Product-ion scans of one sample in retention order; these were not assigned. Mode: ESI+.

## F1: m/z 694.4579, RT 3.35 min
<pre>
89.061/0.17
103.038/0.05
133.082/0.12
134.039/0.04
151.037/0.05
177.110/0.08
179.043/0.04
189.105/0.04
221.140/0.05
229.090/0.04
249.157/0.04
277.100/0.07
349.207/0.07
355.208/0.04
365.153/0.05
365.203/0.08
367.176/0.05
381.236/0.05
411.265/0.06
509.198/0.04
517.281/0.05
527.340/0.04
674.409/0.05
677.432/0.09
691.372/0.04
692.349/0.07
692.465/0.09
694.458/1.00
</pre>

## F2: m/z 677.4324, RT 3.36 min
<pre>
89.060/0.04
133.084/0.06
137.061/0.09
151.039/1.00
152.042/0.09
169.049/0.16
181.049/0.10
295.084/0.09
313.091/0.61
314.098/0.07
327.160/0.07
677.429/0.05
</pre>

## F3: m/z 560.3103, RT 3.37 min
<pre>
87.047/0.02
89.060/0.05
103.076/0.02
123.045/0.02
133.087/0.11
151.038/0.02
177.110/0.08
188.105/0.07
207.066/0.02
210.115/0.06
229.062/0.02
232.129/0.06
254.142/0.03
276.155/0.03
305.158/0.02
313.085/0.02
353.109/0.02
375.195/0.02
407.213/0.02
479.247/0.02
507.261/0.02
549.324/0.15
549.823/0.11
557.299/0.13
557.826/0.11
558.334/0.07
558.805/0.03
560.309/1.00
</pre>

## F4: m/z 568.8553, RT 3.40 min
<pre>
87.045/0.15
89.060/0.84
133.085/1.00
134.093/0.10
144.078/0.16
166.088/0.23
175.097/0.09
177.111/0.75
178.117/0.10
184.073/0.55
188.104/0.27
199.126/0.15
210.118/0.31
219.124/0.10
221.139/0.43
230.149/0.06
232.133/0.18
243.157/0.07
252.165/0.06
254.142/0.10
265.165/0.18
276.152/0.06
298.165/0.06
309.190/0.11
560.352/0.06
566.321/0.12
567.308/0.34
568.860/0.07
</pre>

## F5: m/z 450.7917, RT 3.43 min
<pre>
89.060/1.00
127.076/0.08
133.085/0.64
144.076/0.24
146.093/0.11
147.103/0.10
151.085/0.18
155.097/0.18
166.086/0.14
173.098/0.18
175.095/0.23
177.112/0.63
188.099/0.11
195.103/0.10
199.124/0.14
217.122/0.12
221.137/0.31
228.145/0.17
235.158/0.11
245.156/0.12
250.156/0.21
265.162/0.15
299.107/0.09
423.655/0.09
431.266/0.10
433.220/0.10
448.248/0.16
449.236/0.69
</pre>

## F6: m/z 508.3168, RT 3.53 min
<pre>
80.055/0.09
87.043/0.26
89.059/0.95
102.068/0.18
111.074/0.16
124.080/0.22
133.087/1.00
144.079/0.09
146.095/0.24
155.095/0.12
162.099/0.09
166.093/0.14
173.123/0.10
175.108/0.15
177.111/0.65
184.121/0.11
188.103/0.12
190.118/0.09
206.133/0.27
219.121/0.09
221.141/0.23
228.146/0.16
235.153/0.10
325.144/0.09
497.285/0.10
505.292/0.13
505.787/0.13
506.265/0.16
</pre>

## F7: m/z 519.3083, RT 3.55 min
<pre>
87.042/0.23
89.061/0.88
133.088/1.00
134.091/0.22
144.080/0.47
151.084/0.39
166.090/0.64
173.098/0.17
175.096/0.14
177.113/0.99
184.122/0.16
188.103/0.48
199.123/0.17
202.117/0.24
210.115/0.22
217.127/0.22
221.135/0.24
232.126/0.16
237.154/0.14
239.139/0.24
254.135/0.19
276.159/0.18
303.143/0.17
379.171/0.15
463.287/0.17
516.278/0.19
516.776/0.25
517.300/0.16
</pre>

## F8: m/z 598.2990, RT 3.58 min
<pre>
124.997/0.05
133.086/0.05
184.073/1.00
595.361/0.58
595.413/0.06
596.367/0.18
596.798/0.05
598.300/0.65
</pre>

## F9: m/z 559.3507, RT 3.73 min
<pre>
80.059/0.11
87.042/0.19
89.060/0.86
90.063/0.11
102.067/0.23
103.072/0.10
124.081/0.21
131.068/0.08
133.087/1.00
144.076/0.28
146.096/0.41
151.114/0.08
155.098/0.31
166.090/0.28
177.112/0.79
184.121/0.19
188.102/0.23
199.125/0.31
210.115/0.16
221.140/0.37
249.158/0.08
272.174/0.09
276.157/0.17
278.142/0.10
548.822/0.12
556.839/0.12
557.310/0.47
557.640/0.21
</pre>

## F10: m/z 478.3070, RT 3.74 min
<pre>
87.082/0.15
89.059/0.90
102.068/0.16
124.079/0.21
131.107/0.20
133.085/0.59
147.103/0.34
153.099/0.16
175.101/0.16
177.111/0.99
184.120/0.18
195.106/0.16
199.130/0.32
221.139/0.20
223.092/0.14
227.124/0.18
228.145/0.21
233.112/0.20
233.152/0.15
247.088/0.22
247.126/0.14
251.161/1.00
252.164/0.15
279.182/0.21
291.124/0.16
463.267/0.21
475.278/0.21
475.763/0.39
</pre>

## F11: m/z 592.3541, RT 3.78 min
<pre>
87.043/0.31
89.059/1.00
102.072/0.20
133.087/0.75
144.079/0.22
155.098/0.15
166.091/0.40
177.112/0.60
188.100/0.24
210.116/0.37
221.137/0.45
232.127/0.33
235.162/0.22
254.061/0.14
279.821/0.15
283.173/0.13
313.110/0.17
331.171/0.18
337.172/0.16
429.171/0.17
479.251/0.14
571.324/0.19
588.820/0.28
589.300/0.20
589.330/0.23
589.831/0.18
590.324/0.18
590.356/0.14
</pre>

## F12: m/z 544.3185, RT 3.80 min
<pre>
89.061/0.19
117.036/0.03
117.089/0.05
125.097/0.05
131.076/0.03
131.106/0.03
133.087/0.19
166.091/0.05
173.100/0.03
177.113/0.15
189.110/0.04
195.129/0.03
224.107/0.03
239.135/0.04
268.150/0.04
275.172/0.03
313.177/0.03
315.155/0.03
342.197/0.03
343.107/0.03
373.186/0.03
509.276/0.03
519.290/0.03
527.304/0.03
541.302/0.08
541.819/0.08
542.336/0.10
544.312/1.00
</pre>
